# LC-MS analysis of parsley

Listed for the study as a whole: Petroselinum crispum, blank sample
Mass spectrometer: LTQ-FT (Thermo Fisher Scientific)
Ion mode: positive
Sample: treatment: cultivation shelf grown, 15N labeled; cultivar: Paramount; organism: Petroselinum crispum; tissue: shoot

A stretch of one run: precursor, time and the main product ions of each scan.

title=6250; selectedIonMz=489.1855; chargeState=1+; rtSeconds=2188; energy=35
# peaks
145.073(3.3)
309.111(6.6)
311.179(9.6)
327.168(100.0)
331.226(3.3)
349.074(3.1)
373.187(3.8)
385.285(4.6)
425.224(4.6)
442.968(16.8)
445.262(10.3)
453.311(6.5)
466.167(4.2)
470.345(14.2)
471.292(46.9)
479.488(10.6)
//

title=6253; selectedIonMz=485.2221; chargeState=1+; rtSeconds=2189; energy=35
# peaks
145.056(6.2)
146.966(44.7)
159.068(4.9)
162.874(25.6)
303.034(8.0)
305.071(29.6)
308.826(27.5)
320.866(100.0)
323.088(7.6)
333.062(13.9)
335.191(25.3)
338.339(18.0)
338.942(71.2)
439.267(6.7)
441.311(8.1)
449.376(6.7)
466.128(11.3)
467.294(79.2)
//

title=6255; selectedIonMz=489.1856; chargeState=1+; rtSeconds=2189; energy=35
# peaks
171.131(4.7)
309.186(4.4)
311.194(5.0)
327.265(100.0)
341.283(3.4)
355.083(4.2)
373.276(5.2)
431.244(3.2)
443.095(23.9)
445.230(11.1)
453.478(5.8)
470.212(14.1)
471.263(48.0)
476.544(6.5)
479.812(3.8)
//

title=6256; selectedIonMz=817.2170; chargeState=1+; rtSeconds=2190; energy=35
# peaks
287.085(100.0)
//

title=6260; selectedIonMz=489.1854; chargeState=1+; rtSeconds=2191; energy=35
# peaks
309.107(6.0)
311.367(3.2)
327.119(100.0)
341.091(3.1)
372.417(3.3)
422.428(5.1)
443.324(8.9)
445.141(12.4)
453.309(6.5)
471.281(23.2)
472.730(3.8)
477.430(11.5)
480.381(4.4)
//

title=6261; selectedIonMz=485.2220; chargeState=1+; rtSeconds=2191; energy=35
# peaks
146.949(28.2)
162.978(26.0)
303.037(6.6)
305.196(26.4)
308.746(30.5)
315.241(7.9)
320.796(100.0)
323.103(8.2)
333.228(10.9)
335.199(30.2)
337.805(6.4)
338.986(69.3)
355.109(6.2)
441.295(7.9)
448.203(7.0)
449.270(11.9)
466.327(19.7)
467.209(57.3)
//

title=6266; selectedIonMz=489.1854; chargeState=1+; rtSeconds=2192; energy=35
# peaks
171.060(4.2)
223.234(3.0)
307.080(3.2)
309.158(7.9)
311.010(10.2)
327.167(100.0)
341.268(3.3)
359.798(3.1)
399.432(3.9)
443.024(8.1)
445.109(13.0)
453.218(6.2)
457.419(5.7)
471.311(28.3)
477.558(5.9)
480.030(11.4)
//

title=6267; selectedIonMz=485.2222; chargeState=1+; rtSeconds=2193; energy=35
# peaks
146.959(43.2)
163.051(19.5)
305.034(48.9)
308.259(12.8)
308.986(21.6)
315.045(12.1)
320.165(19.0)
320.935(92.9)
333.059(26.6)
335.137(63.6)
338.190(10.2)
339.023(68.7)
427.320(9.0)
441.237(15.4)
449.122(21.9)
466.428(46.8)
467.268(100.0)
476.067(13.3)
//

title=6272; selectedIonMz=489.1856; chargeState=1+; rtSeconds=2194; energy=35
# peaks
309.321(7.9)
311.230(9.3)
327.188(100.0)
348.155(4.2)
349.226(3.7)
357.215(4.6)
359.310(3.2)
401.284(3.5)
443.360(6.8)
445.363(11.4)
453.208(8.7)
470.086(5.2)
471.255(40.1)
475.799(4.7)
481.116(3.2)
//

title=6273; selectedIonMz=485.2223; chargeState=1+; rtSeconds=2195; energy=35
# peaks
144.901(9.9)
146.842(37.0)
162.949(18.1)
305.036(27.6)
308.822(30.6)
315.187(16.5)
320.947(100.0)
323.281(13.4)
333.231(25.5)
335.116(62.2)
339.121(71.8)
353.203(8.8)
363.280(9.7)
439.245(9.8)
441.255(20.5)
449.306(17.8)
466.394(58.9)
467.315(98.2)
//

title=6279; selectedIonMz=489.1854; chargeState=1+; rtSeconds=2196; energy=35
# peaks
165.005(5.4)
291.071(4.9)
309.186(13.8)
311.241(12.3)
313.238(4.7)
327.234(100.0)
348.058(4.6)
357.399(8.8)
374.298(4.7)
399.217(6.0)
424.668(4.7)
443.284(15.1)
444.741(7.4)
445.435(19.2)
453.266(12.9)
470.166(10.7)
471.253(59.4)
477.061(4.2)
//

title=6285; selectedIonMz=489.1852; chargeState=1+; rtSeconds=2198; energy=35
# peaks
291.190(10.3)
309.296(17.0)
311.173(9.4)
327.134(100.0)
331.329(8.8)
342.220(7.6)
347.339(7.6)
408.234(8.8)
427.339(9.1)
429.298(11.5)
430.466(10.6)
443.258(23.3)
445.305(39.6)
453.146(26.4)
456.044(7.1)
470.216(13.2)
471.320(95.9)
479.953(16.0)
//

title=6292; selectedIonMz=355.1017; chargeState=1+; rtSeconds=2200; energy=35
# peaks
145.056(3.1)
163.008(100.0)
193.080(17.7)
337.155(8.8)
//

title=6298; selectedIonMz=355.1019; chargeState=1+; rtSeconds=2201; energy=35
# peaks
145.047(3.9)
162.978(100.0)
193.116(17.1)
337.141(8.6)
//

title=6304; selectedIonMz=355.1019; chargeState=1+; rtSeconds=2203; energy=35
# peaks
144.958(3.7)
162.990(100.0)
192.997(14.4)
337.137(9.3)
//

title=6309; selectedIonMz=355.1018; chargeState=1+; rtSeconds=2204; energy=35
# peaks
144.939(4.0)
162.968(100.0)
193.046(16.6)
337.182(7.4)
//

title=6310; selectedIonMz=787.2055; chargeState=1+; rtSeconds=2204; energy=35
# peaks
287.092(100.0)
//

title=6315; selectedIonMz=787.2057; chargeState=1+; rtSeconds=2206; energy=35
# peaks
287.090(100.0)
//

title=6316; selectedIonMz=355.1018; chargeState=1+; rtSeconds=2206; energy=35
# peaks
144.975(3.7)
162.984(100.0)
193.007(17.7)
337.153(8.8)
//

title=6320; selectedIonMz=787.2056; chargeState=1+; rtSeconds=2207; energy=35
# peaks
287.089(100.0)
//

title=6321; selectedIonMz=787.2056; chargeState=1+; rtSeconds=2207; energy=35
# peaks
287.108(100.0)
288.099(11.4)
//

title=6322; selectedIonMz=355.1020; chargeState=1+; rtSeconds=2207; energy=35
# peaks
144.976(3.5)
163.007(100.0)
193.016(21.7)
337.151(10.7)
//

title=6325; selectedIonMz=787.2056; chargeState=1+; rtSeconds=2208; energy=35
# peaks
287.057(100.0)
//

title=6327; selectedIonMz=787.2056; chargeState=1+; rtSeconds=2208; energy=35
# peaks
287.084(100.0)
288.115(16.4)
//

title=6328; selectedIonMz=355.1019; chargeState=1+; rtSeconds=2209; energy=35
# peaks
145.025(3.8)
162.977(100.0)
193.001(25.5)
337.163(13.8)
//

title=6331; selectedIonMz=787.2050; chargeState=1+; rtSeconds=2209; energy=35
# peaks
287.106(100.0)
//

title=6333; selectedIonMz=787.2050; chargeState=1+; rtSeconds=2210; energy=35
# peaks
287.067(100.0)
288.075(13.9)
//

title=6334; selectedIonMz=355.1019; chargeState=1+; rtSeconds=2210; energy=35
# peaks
144.977(3.4)
162.971(100.0)
192.988(30.8)
337.168(15.6)
//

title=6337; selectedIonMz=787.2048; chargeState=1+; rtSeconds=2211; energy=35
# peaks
287.075(100.0)
//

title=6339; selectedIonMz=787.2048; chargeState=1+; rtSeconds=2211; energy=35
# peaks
287.086(100.0)
288.085(19.3)
//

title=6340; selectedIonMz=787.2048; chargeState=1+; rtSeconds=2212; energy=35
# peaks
287.123(100.0)
288.109(65.6)
289.112(5.7)
//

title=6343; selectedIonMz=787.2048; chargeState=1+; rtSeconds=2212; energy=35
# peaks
287.131(100.0)
//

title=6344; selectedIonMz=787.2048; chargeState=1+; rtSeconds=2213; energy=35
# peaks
287.104(100.0)
288.124(21.8)
//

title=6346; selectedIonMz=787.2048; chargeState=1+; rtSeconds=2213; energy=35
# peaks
287.133(100.0)
288.104(61.2)
289.175(4.8)
//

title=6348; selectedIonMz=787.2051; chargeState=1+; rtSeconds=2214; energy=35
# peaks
287.058(100.0)
//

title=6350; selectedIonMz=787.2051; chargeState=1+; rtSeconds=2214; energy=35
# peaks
287.118(100.0)
288.099(23.2)
//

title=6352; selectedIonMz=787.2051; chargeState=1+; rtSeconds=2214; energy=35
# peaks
287.131(100.0)
288.128(61.4)
289.197(5.0)
//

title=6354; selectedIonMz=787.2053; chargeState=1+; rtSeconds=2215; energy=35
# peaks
287.078(100.0)
//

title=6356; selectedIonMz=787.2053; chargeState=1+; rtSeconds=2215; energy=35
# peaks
287.113(100.0)
288.087(20.8)
//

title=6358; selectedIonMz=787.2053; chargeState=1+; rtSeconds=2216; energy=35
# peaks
287.142(100.0)
288.108(60.4)
289.094(5.4)
//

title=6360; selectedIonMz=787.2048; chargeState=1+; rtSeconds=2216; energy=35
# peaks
287.073(100.0)
//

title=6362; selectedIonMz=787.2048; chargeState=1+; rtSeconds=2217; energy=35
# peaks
287.076(100.0)
288.076(29.8)
//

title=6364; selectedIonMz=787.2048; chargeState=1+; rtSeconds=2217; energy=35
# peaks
287.138(100.0)
288.110(64.9)
289.174(5.6)
//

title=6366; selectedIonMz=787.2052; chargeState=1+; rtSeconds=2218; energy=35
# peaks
287.063(100.0)
//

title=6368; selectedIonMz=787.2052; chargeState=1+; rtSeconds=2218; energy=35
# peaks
287.082(100.0)
288.059(19.7)
//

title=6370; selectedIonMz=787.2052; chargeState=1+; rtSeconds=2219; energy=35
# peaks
287.061(100.0)
288.080(67.6)
289.118(5.1)
//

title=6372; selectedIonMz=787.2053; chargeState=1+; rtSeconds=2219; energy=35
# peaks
287.083(100.0)
//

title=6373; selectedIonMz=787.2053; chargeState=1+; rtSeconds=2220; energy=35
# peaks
287.101(100.0)
288.190(12.5)
//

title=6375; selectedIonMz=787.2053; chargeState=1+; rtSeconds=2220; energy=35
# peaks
287.103(100.0)
288.091(66.2)
289.120(5.6)
//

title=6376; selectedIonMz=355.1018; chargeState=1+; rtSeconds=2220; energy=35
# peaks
162.999(100.0)
193.020(23.8)
337.211(5.8)
//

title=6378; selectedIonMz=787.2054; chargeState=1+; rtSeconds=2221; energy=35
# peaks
287.098(100.0)
//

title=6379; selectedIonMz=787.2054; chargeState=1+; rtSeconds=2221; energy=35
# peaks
287.097(100.0)
288.142(16.2)
//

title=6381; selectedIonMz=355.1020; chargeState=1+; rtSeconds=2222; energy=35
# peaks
144.996(3.6)
162.978(100.0)
193.043(17.6)
337.221(5.2)
//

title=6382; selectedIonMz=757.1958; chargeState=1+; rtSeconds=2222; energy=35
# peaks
287.098(100.0)
//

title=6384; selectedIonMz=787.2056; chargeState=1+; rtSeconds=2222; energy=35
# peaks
287.085(100.0)
//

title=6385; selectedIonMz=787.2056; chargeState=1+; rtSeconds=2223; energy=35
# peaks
287.082(100.0)
288.117(14.2)
//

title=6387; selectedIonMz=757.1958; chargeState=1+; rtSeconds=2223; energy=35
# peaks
287.082(100.0)
//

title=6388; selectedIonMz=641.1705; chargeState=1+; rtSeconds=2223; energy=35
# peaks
317.085(25.9)
479.192(100.0)
//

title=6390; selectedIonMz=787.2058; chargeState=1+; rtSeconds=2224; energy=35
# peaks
287.098(100.0)
//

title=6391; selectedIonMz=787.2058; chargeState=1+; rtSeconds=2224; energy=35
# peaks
287.114(100.0)
288.093(13.0)
//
